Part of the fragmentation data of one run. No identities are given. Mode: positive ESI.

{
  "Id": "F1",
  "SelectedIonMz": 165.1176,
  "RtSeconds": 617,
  "peakList": [[124.085,100],[83.058,27],[148.085,22],[125.082,20],[84.053,10],[147.088,8],[123.089,7],[149.081,6]]
}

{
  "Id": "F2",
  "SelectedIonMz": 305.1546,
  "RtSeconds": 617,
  "peakList": [[305.156,100],[212.238,23],[190.018,15],[91.053,12],[168.035,6],[213.243,5],[214.997,5],[265.064,5],[303.178,5],[87.971,4],[257.997,3],[170.024,3],[200.244,3],[237.033,3]]
}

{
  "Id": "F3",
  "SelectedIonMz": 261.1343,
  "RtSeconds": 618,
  "peakList": [[90.978,100],[214.180,25],[164.990,23],[220.197,20],[203.119,18]]
}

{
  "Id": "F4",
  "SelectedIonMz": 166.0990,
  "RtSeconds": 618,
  "peakList": [[166.096,100],[124.086,76],[125.070,6],[149.083,5],[84.042,5],[153.073,3],[148.095,3],[123.089,2],[126.095,2],[152.961,2]]
}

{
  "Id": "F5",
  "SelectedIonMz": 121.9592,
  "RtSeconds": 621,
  "peakList": [[107.060,100],[80.938,79]]
}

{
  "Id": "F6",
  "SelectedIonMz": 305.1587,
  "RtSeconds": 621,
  "peakList": [[305.155,100],[190.022,13],[170.027,12],[303.137,12],[91.053,8],[169.031,7],[168.035,7],[212.235,7],[104.006,5],[303.174,5],[214.234,4],[122.020,4],[168.015,4],[134.068,3],[287.089,3],[148.009,3],[284.972,2],[155.959,2]]
}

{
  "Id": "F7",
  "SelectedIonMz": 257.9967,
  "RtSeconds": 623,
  "peakList": [[90.975,100],[87.973,14],[147.011,12],[104.006,8],[256.273,8],[173.971,7],[175.049,7],[190.900,6],[215.833,6],[241.275,6],[172.991,5]]
}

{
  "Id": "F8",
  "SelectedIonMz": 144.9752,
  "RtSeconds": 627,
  "peakList": [[121.965,100],[131.959,21],[123.965,4],[85.037,1],[122.102,1],[102.116,1]]
}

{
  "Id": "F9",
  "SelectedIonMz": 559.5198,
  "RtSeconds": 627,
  "peakList": [[559.522,100],[90.976,18],[515.318,15],[158.961,14],[133.985,9],[216.918,8],[233.020,8],[557.561,8],[557.973,7],[411.270,7],[557.418,7],[499.341,6],[278.996,6],[247.152,6],[511.395,6],[314.068,5],[189.123,5],[345.196,5]]
}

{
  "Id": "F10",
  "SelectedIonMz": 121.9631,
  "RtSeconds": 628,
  "peakList": [[121.965,100],[106.064,9]]
}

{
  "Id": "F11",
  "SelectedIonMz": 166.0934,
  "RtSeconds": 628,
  "peakList": [[166.097,100],[124.085,59],[149.075,8],[84.042,6],[125.066,6],[125.083,4],[148.087,4],[83.048,4],[123.090,4],[126.063,3],[123.927,3],[107.056,2]]
}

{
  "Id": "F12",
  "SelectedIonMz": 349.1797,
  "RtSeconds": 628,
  "peakList": [[349.181,100],[347.179,13],[347.351,9],[227.201,8],[90.977,8],[279.046,7],[234.026,7],[280.997,5],[309.072,5]]
}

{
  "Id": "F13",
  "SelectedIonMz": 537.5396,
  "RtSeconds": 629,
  "peakList": [[282.278,100],[537.531,45],[299.301,24],[283.281,20],[468.967,11],[305.173,9],[255.246,9],[284.287,9],[393.181,9],[281.293,8],[534.622,8],[132.986,8],[147.012,7],[213.131,7],[233.024,7],[236.971,7],[534.569,7],[535.274,7]]
}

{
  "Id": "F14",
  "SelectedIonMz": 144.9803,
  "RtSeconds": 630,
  "peakList": [[121.964,100],[144.980,29],[131.961,14],[123.964,4],[104.043,3],[85.038,2]]
}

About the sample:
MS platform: maXis
Study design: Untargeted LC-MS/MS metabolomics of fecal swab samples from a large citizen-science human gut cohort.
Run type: blank
Study: AmericanGut3K dataset
